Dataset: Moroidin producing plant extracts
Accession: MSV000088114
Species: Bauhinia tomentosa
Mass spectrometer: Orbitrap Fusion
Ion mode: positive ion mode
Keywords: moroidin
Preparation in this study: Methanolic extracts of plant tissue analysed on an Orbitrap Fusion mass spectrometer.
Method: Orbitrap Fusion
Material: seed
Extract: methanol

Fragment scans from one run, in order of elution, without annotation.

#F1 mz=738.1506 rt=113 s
233.9820 | 9%
275.9926 | 100%
294.0035 | 35%
303.9877 | 12%
396.0346 | 9%

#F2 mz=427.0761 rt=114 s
170.9967 | 7%
189.0066 | 9%
201.0068 | 14%
219.0175 | 12%
231.0172 | 4%
243.0169 | 14%
261.0280 | 100%
265.0236 | 17%
273.0273 | 10%
279.0389 | 48%
291.0384 | 16%
321.0497 | 36%
321.0823 | 7%
333.0480 | 6%
339.3833 | 7%
351.0597 | 7%
386.1067 | 16%
427.0771 | 30%

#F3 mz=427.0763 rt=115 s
107.1392 | 4%
158.9964 | 6%
170.9972 | 8%
189.0072 | 12%
201.0074 | 13%
219.0177 | 9%
243.0178 | 19%
261.0032 | 6%
261.0285 | 100%
265.0233 | 12%
273.0278 | 7%
279.0391 | 41%
291.0387 | 20%
293.3358 | 4%
321.0496 | 38%
333.0467 | 7%
351.0597 | 8%
386.1051 | 34%
427.0747 | 27%

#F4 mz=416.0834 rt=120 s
182.0121 | 8%
219.0179 | 13%
237.0283 | 15%
259.0663 | 74%
284.0432 | 6%
299.0440 | 4%
325.0583 | 5%
326.0548 | 9%
339.3448 | 4%
339.3784 | 4%
370.0822 | 27%
388.0914 | 100%
416.0872 | 35%

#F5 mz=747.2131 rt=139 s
370.0809 | 24%
388.0909 | 77%
416.0858 | 100%

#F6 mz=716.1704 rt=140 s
170.0812 | 100%
275.9926 | 8%
277.0245 | 6%
283.0134 | 79%
296.0219 | 8%
301.0245 | 26%
309.0288 | 9%
319.0140 | 13%
325.0249 | 4%
326.0318 | 6%
332.1352 | 4%
337.0241 | 11%
367.0341 | 13%
378.0247 | 29%
385.0452 | 51%
403.0565 | 12%

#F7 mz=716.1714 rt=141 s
153.0547 | 4%
170.0811 | 100%
175.9712 | 4%
242.0133 | 4%
259.0144 | 6%
275.9923 | 7%
277.0253 | 5%
279.0201 | 7%
283.0133 | 83%
301.0250 | 25%
309.0301 | 10%
319.0132 | 11%
325.0230 | 8%
337.0234 | 8%
367.0348 | 9%
378.0248 | 28%
385.0456 | 48%
403.0553 | 12%
544.7042 | 4%
546.0529 | 5%
561.2238 | 4%

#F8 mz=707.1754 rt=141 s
153.0548 | 5%
170.0811 | 75%
212.0918 | 7%
242.9970 | 8%
250.0664 | 4%
269.0140 | 17%
292.0562 | 6%
328.0302 | 5%
351.0208 | 6%
356.0928 | 10%
358.0416 | 29%
369.0301 | 43%
376.0507 | 100%
394.0621 | 12%
535.1198 | 5%
535.2152 | 5%
671.2872 | 6%

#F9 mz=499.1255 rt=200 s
51.0774 | 4%
224.9850 | 6%
255.0324 | 7%
256.0343 | 8%
275.0736 | 11%
293.0830 | 23%
299.8831 | 6%
300.0884 | 6%
337.0728 | 57%
379.0836 | 100%
391.0843 | 7%
487.3554 | 7%
499.1269 | 17%

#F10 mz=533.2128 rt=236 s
231.0653 | 100%
300.0866 | 29%
318.0973 | 28%
325.1078 | 4%
351.0862 | 60%
357.1335 | 10%
383.1125 | 84%
426.1548 | 10%
444.1654 | 10%
454.1495 | 10%
472.1606 | 31%
497.1907 | 6%
515.2025 | 9%

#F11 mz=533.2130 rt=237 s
231.0652 | 100%
300.0868 | 31%
318.0972 | 30%
325.1081 | 4%
351.0865 | 60%
357.1336 | 11%
383.1124 | 88%
426.1541 | 11%
444.1654 | 11%
454.1489 | 12%
472.1606 | 35%
497.1898 | 6%
515.2029 | 9%

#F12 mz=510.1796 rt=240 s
72.0815 | 53%
86.0970 | 51%
119.0493 | 7%
149.0597 | 8%
151.0753 | 13%
167.0703 | 27%
177.0547 | 15%
179.0704 | 17%
181.0858 | 15%
185.1650 | 9%
187.0754 | 11%
191.0702 | 17%
205.0860 | 42%
209.0809 | 100%
235.0965 | 14%
383.7126 | 8%
389.6932 | 7%
431.7419 | 15%
439.2288 | 16%
453.2268 | 10%
495.7717 | 25%
496.2726 | 10%

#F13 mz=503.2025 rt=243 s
231.0652 | 100%
295.0965 | 4%
300.0861 | 9%
318.0968 | 6%
321.0756 | 40%
327.1223 | 7%
353.1020 | 66%
396.1441 | 9%
414.1543 | 12%
424.1376 | 8%
442.1494 | 28%
467.1805 | 7%
485.1899 | 9%

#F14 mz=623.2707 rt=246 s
140.0707 | 7%
148.0758 | 7%
287.1396 | 11%
301.1182 | 38%
319.1290 | 100%
337.1394 | 19%

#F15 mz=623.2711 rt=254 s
140.0709 | 4%
148.0755 | 5%
287.1386 | 9%
301.1180 | 37%
315.0868 | 7%
319.1288 | 100%
337.1387 | 23%

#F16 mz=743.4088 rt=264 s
60.0452 | 8%
105.0663 | 20%
181.0603 | 9%
185.1648 | 12%
213.1604 | 9%
216.0984 | 28%
242.1176 | 9%
259.1441 | 47%
271.1438 | 9%
288.1705 | 80%
316.1661 | 8%
358.2116 | 21%
387.2390 | 100%
455.3012 | 11%
483.2975 | 53%
500.3237 | 12%
511.2922 | 49%
528.3181 | 42%
531.2559 | 33%
644.3349 | 16%
715.4147 | 10%
743.4067 | 26%

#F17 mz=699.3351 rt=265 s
55.0589 | 4%
56.9779 | 4%
86.0971 | 21%
88.0828 | 5%
102.9584 | 6%
110.0839 | 5%
125.8328 | 6%
139.0889 | 6%
199.1812 | 15%
286.1977 | 6%
315.1332 | 13%
339.3262 | 10%
339.3602 | 13%
339.4014 | 7%
383.1256 | 17%
410.1384 | 7%
428.1464 | 75%
456.1400 | 10%
473.1680 | 100%
534.1823 | 7%
588.9825 | 8%

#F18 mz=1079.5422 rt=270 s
221.1622 | 5%
249.8036 | 5%
408.9952 | 5%
486.9951 | 4%
492.8839 | 5%
507.7161 | 4%
536.0911 | 5%
633.5372 | 6%
671.2077 | 10%
745.6927 | 10%
761.0345 | 5%
784.2561 | 5%
1016.5422 | 6%
1034.5159 | 10%
1062.5128 | 8%
1079.5404 | 100%

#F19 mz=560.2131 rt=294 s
133.0282 | 6%
191.0711 | 6%
205.0499 | 61%
339.2667 | 7%
339.3009 | 8%
339.3481 | 6%
339.4091 | 5%
355.1171 | 17%
398.1598 | 100%

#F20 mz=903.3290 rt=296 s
145.0490 | 4%
153.0547 | 78%
153.0902 | 5%
167.0700 | 9%
177.0551 | 9%
209.0803 | 21%
216.0778 | 6%
229.0859 | 9%
251.1067 | 5%
279.1024 | 5%
307.0966 | 68%
309.1139 | 5%
319.0961 | 8%
323.1289 | 6%
339.1226 | 100%
351.1230 | 21%
352.1282 | 5%
369.1326 | 7%
433.7544 | 4%
654.9507 | 5%
747.0222 | 6%
764.5042 | 5%

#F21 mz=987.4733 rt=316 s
94.9819 | 5%
133.0040 | 4%
208.2182 | 4%
246.1330 | 5%
339.2953 | 11%
339.3305 | 13%
339.3752 | 8%
404.1982 | 5%
602.3071 | 8%
671.2162 | 7%
685.3214 | 9%
745.6880 | 12%
794.3983 | 9%
822.3885 | 26%
840.3981 | 13%
858.7017 | 5%
860.2230 | 6%
941.4582 | 17%
987.4734 | 100%

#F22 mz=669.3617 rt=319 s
56.0387 | 4%
73.9294 | 5%
86.0971 | 12%
145.9289 | 5%
275.1385 | 16%
339.3818 | 7%
339.4165 | 15%
397.1865 | 24%
400.9879 | 6%
415.1992 | 18%
425.1824 | 51%
443.1926 | 100%
510.2725 | 19%
528.2822 | 16%
538.2662 | 12%
556.2790 | 33%
636.8831 | 7%
641.3669 | 22%
669.3534 | 9%

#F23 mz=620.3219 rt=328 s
130.0498 | 4%
161.1324 | 7%
177.0329 | 100%
179.1430 | 5%
195.0432 | 7%
231.0431 | 5%
288.0641 | 11%
306.0756 | 37%
324.0851 | 4%

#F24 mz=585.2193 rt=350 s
269.1306 | 8%
315.1348 | 11%
364.1288 | 6%
381.1806 | 25%
382.1408 | 8%
383.1234 | 100%
393.1081 | 11%
410.1352 | 10%
411.1183 | 12%
427.1871 | 26%
428.1458 | 48%
455.1807 | 7%
466.1997 | 8%
476.1818 | 8%
494.1896 | 15%
504.1773 | 12%
512.2070 | 7%
521.2054 | 6%
522.1855 | 21%
539.2176 | 8%
540.1988 | 37%
585.2225 | 7%

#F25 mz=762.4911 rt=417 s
61.9834 | 6%
137.0592 | 16%
146.0188 | 6%
184.0734 | 22%
211.1876 | 9%
231.1740 | 11%
249.1855 | 13%
277.1798 | 100%
281.1189 | 8%
295.1905 | 22%
339.3242 | 15%
339.3593 | 16%
431.9263 | 7%
452.1159 | 7%
520.0145 | 8%
589.4465 | 68%
593.0562 | 9%
621.4744 | 39%
646.2327 | 8%
671.2499 | 9%
745.8042 | 9%
756.3492 | 8%

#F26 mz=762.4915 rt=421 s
137.0596 | 14%
184.0729 | 19%
197.0232 | 6%
249.1850 | 14%
277.1800 | 100%
279.8599 | 6%
295.1905 | 20%
310.3141 | 6%
320.2222 | 11%
425.9265 | 6%
589.4478 | 58%
593.2867 | 7%
621.4722 | 36%

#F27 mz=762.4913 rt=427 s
115.9306 | 5%
137.0595 | 9%
184.0736 | 21%
231.1742 | 13%
249.1845 | 14%
277.1797 | 100%
295.1906 | 13%
324.2394 | 6%
339.3472 | 9%
339.3812 | 7%
589.4454 | 56%
621.4730 | 41%
671.2123 | 6%
745.6209 | 9%
745.7399 | 9%

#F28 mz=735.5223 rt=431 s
166.8339 | 6%
177.0886 | 83%
184.0732 | 14%
193.1198 | 74%
207.0991 | 18%
223.1301 | 100%
253.1407 | 37%
267.1558 | 8%
269.1724 | 23%
281.2563 | 6%
339.3358 | 10%
339.3698 | 8%
444.2928 | 6%

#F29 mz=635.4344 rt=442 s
59.0499 | 5%
131.1067 | 6%
163.0729 | 22%
177.0883 | 100%
179.1037 | 26%
193.1197 | 35%
207.0992 | 42%
209.1145 | 10%
223.1302 | 82%
239.1257 | 11%
251.1253 | 4%
253.1408 | 44%
255.1563 | 10%
269.1731 | 5%
285.1659 | 4%
339.2134 | 6%
369.2221 | 5%

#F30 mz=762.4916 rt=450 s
100.1125 | 5%
137.0596 | 15%
184.0735 | 42%
185.0771 | 5%
203.1793 | 5%
231.1752 | 8%
249.1847 | 14%
277.1798 | 100%
295.1906 | 20%
320.2204 | 7%
351.2166 | 4%
589.4466 | 66%
621.4723 | 41%
